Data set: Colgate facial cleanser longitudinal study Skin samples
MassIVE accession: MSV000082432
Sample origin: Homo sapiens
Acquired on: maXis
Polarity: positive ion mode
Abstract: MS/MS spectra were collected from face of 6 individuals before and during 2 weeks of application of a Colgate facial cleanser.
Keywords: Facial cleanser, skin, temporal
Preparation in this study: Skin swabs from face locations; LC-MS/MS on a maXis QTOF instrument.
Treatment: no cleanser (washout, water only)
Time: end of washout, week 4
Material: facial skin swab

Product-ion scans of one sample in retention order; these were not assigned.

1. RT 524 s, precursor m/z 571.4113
173.1544 100
115.1117 65
117.0893 47
231.1957 36
291.2175 20
233.1682 18
175.1335 16
118.0911 11
429.2802 11
116.1121 10
543.3970 10
569.4468 9
487.3227 9
313.2013 8
347.2777 8
236.1976 8
486.3688 7
559.3756 7
311.2132 7
174.1448 7
569.3889 7
235.1553 7
484.3562 7
180.1744 6
485.3423 6
295.1945 6
185.1321 6
272.1988 6

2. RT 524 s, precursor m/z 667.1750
665.5384 100
429.0906 38
355.0706 22
359.0288 11
665.4524 9
239.0926 9
360.0261 8
430.0847 8
357.0737 8
342.0202 8
109.0979 7
356.0720 7
285.0082 7
431.0951 7
143.1039 6
447.0908 6
167.0652 5
293.1358 5
353.2006 5
299.0539 5
361.0358 5
255.1149 5
266.9995 5
85.0991 5
369.1822 5
234.1822 5
264.2739 5
491.0515 5

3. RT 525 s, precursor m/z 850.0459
808.0046 100
850.0464 23
809.0012 18
675.9753 17
391.9472 6
805.5355 6
431.9544 6
253.2242 5
227.9291 5
655.9750 5
543.9627 5
583.9873 5
847.6252 5
343.1766 5
563.9760 5
344.9383 4
371.2096 4
275.0004 4
99.0785 4
223.0732 4
258.9862 4
157.1209 4
467.2468 4
847.5668 4
209.0824 4
251.1311 4
532.4259 4
268.2473 4

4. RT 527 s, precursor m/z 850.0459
807.9965 100
850.0342 34
809.0103 20
808.9796 19
543.9506 18
675.9724 18
281.2493 14
846.5833 11
175.1336 11
267.2270 11
563.9675 10
563.9475 9
295.2648 9
101.0532 9
219.1011 9
509.3648 8
218.0930 8
300.2593 8
319.9253 8
227.1235 8
343.1362 8
371.0991 8
412.9359 7
789.9825 7
411.9592 7
517.1404 7
842.5839 7
847.5820 7

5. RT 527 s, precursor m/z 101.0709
101.0692 100
100.0805 15
100.1103 10

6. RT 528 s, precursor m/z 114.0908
114.0924 100
96.0411 21

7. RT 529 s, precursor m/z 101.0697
101.0707 100
100.0739 25
101.1122 2

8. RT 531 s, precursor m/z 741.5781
741.5810 100
353.1560 13
738.5520 11
268.1719 9
738.6450 8
415.2383 8
147.0975 7
151.1125 7
739.4615 7
187.1438 7
266.1424 7
726.5543 7
739.5080 7
279.1934 7
229.2083 7
173.1163 7
738.4871 7
157.0848 6
479.2694 6
430.2437 6
189.0854 6
300.0756 6
289.0744 6
275.1602 6
89.0572 6
412.3823 6
118.0905 5
223.2031 5

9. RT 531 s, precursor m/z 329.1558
329.1565 100
197.0869 16
311.2177 14
98.9835 13
311.1346 11
203.8763 9
327.3446 9
327.1414 8
270.2423 8
309.2023 6
283.1381 5
217.1292 2

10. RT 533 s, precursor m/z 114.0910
114.0920 100
113.0718 19

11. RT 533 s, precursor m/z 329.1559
329.1569 100
327.1358 16
131.0777 13
237.1141 12
197.0783 12
307.2131 12
181.0813 11
283.1571 11
327.2568 9
256.2595 9
282.0837 9
267.1548 8
255.1218 8
295.1891 8
294.1742 7
197.1183 6
292.1877 5
300.0275 5
263.8903 4
273.1042 4

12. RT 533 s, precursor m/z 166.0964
166.0949 100
125.0857 19
124.0876 18
161.8042 5

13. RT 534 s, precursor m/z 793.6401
145.1213 100
175.1307 34
117.0888 29
433.3628 27
791.5189 27
233.1743 24
289.2392 23
101.0956 17
217.1796 15
262.2091 14
290.2339 14
790.5472 13
115.1100 12
291.2141 12
349.2669 11
151.1104 11
309.2149 11
255.2466 10
213.1769 10
329.1621 9
137.0580 9
267.1146 8
190.0916 8
203.1337 8
544.4398 8
580.4017 8
176.1283 7
195.0651 7

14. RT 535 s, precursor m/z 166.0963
166.0990 100
125.3704 6

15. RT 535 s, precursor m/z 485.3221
485.3251 100
483.2712 11
483.4029 6
446.3937 5
297.0674 5
197.1553 4
317.1225 4
183.0639 4
357.3170 4
253.2006 4
449.3680 4
199.1275 4
219.1690 4
325.1605 3
178.0318 3
191.1825 3
225.1956 3
483.3515 3
365.1954 3
230.1432 3
271.1517 3
215.0905 3
466.3678 3
427.2222 3
202.1832 3
469.4119 3
483.2276 3
273.1423 3

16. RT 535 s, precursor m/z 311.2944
97.0991 100
125.0849 99
189.1304 88
254.1511 88
123.0771 87
201.1067 76
270.2787 76
108.0889 74
265.2500 64
107.0775 63
275.1780 61
123.0433 59
193.1438 57
237.1080 55
309.2038 55
169.1225 54
179.1820 53
274.1456 47
179.0987 43
309.1611 43
247.2419 37
238.2448 19

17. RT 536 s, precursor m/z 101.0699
101.0706 100
100.0779 38
100.1122 30

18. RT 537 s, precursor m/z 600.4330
173.1521 100
115.1095 55
175.1321 49
117.0887 32
233.1769 28
311.2356 16
485.3313 15
231.1974 13
598.5668 13
174.1535 13
214.1546 13
281.2513 13
251.1789 12
347.2711 12
598.4518 12
343.1863 12
563.3595 12
291.1736 12
255.1536 11
298.2596 11
387.2900 11
102.0958 11
107.9655 11
118.0912 11
561.4124 11
583.3793 11
289.2298 10
312.2073 10

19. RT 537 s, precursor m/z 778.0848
693.9869 100
778.0901 61
736.0266 48
203.1255 35
87.0454 25
775.5016 16
146.1055 16
167.0726 16
255.2326 16
99.0810 15
355.0636 15
249.9102 14
604.3887 14
229.1483 14
315.9392 13
449.9619 13
494.2786 13
291.1924 12
293.2527 12
357.9585 12
337.1707 11
693.9388 11
261.1532 11
371.0911 11
750.5588 11
183.0983 10
359.2267 10
561.9727 10

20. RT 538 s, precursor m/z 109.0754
109.0748 100
109.0995 25

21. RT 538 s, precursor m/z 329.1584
197.1174 100
270.2892 80
312.2864 77
98.0732 72
237.1767 67
205.1153 64
307.2434 61
237.1067 60
253.1816 55
269.1640 53
157.0936 52
283.1712 49
327.2524 49
163.1122 45
123.0790 44
254.1077 43
268.2174 39
282.1133 36
327.2167 33
326.9725 23

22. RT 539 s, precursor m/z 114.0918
114.0913 100
113.0744 26

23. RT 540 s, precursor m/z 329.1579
329.1594 100
269.1390 21
100.1139 16
311.1437 12
137.0568 12
101.0613 9
291.2626 8
82.9446 8
281.9042 8
283.2655 7
327.2767 7
266.0958 6
283.1485 6
309.0878 5

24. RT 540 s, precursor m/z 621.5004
621.5044 100
540.0070 28
393.9827 16
455.9839 13
619.3560 10
292.9191 10
558.0222 10
245.9372 10
477.9868 10
349.9689 9
415.9701 9
287.9513 9
269.9343 9
475.9960 8
351.9651 7
248.9787 7
391.9699 7
559.0245 6
227.9249 6
323.2592 6
352.9409 6
541.0059 6
619.4573 6
174.1600 6
230.9234 6
262.2492 6
133.0763 6
250.9146 6

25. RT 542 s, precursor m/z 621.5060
621.5043 100
540.0053 12
117.0883 10
175.1319 9
331.9510 9
173.1546 9
393.9693 8
477.9876 6
248.9139 6
619.4569 5
619.3739 5
475.9906 5
457.9785 5
541.0031 5
455.9818 4
246.9247 4
225.9300 4
558.0094 4
287.9507 4
269.9383 4
289.9457 3
311.9522 3
332.9271 3
351.9576 3
286.9348 3
426.3063 3
115.1145 3
291.9407 3

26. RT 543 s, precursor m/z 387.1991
387.1989 100
385.2625 31
385.1905 20
357.0727 19
137.0569 19
223.0659 19
181.0825 18
260.1421 18
123.0394 17
220.1036 17
307.1626 17
147.1121 16
215.0500 15
215.1234 15
235.0291 13
255.1204 12
325.1725 12
385.3477 12
185.0732 12
233.1540 11
367.3271 11
259.1999 7
267.1617 7
327.1379 7

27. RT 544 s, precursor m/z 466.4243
226.2147 100
244.2235 62
227.2198 30
183.1720 10
227.1990 9
216.1967 8
109.0972 7
272.2559 6
123.0743 6
283.1810 6
125.1287 6
335.1417 6
268.2360 5
245.2228 5
307.1483 5
466.4304 5
280.2572 5
199.1635 4
362.2997 4
249.1132 4
223.2075 4
300.0636 4
405.2532 4
195.2115 3
267.2343 3
339.2037 3
296.2891 3
167.1007 3

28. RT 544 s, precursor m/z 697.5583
697.5558 100
99.0823 23
448.3101 13
695.5314 11
233.1673 10
203.1240 9
487.3181 9
341.1986 9
287.1973 8
557.4383 8
117.0906 8
296.9578 8
425.2099 8
197.1342 8
261.1609 8
333.1640 8
319.1939 8
393.1690 8
407.1659 7
695.3660 7
182.0870 7
255.2300 7
333.0468 7
385.1899 7
147.1127 7
681.6238 7
189.0755 6
219.1598 6

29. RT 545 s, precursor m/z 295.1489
295.1508 100
179.1080 22
209.1163 19
233.1023 17
293.1312 17
293.1687 16
107.0845 15
231.1725 15
237.2236 15
277.1845 15
195.0977 14
229.1376 13
235.1275 13
177.1619 12
125.0908 9
249.2337 9
240.7312 6
206.9987 3
208.1910 3

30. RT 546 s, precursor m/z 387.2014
387.1971 100
385.2739 45
385.1640 25
181.0813 19
230.1080 18
123.1121 17
251.2336 16
344.3318 16
307.0681 15
331.2130 15
305.2502 14
341.1889 14
223.0587 13
367.2106 13
385.3474 13
185.1201 12
211.1297 9
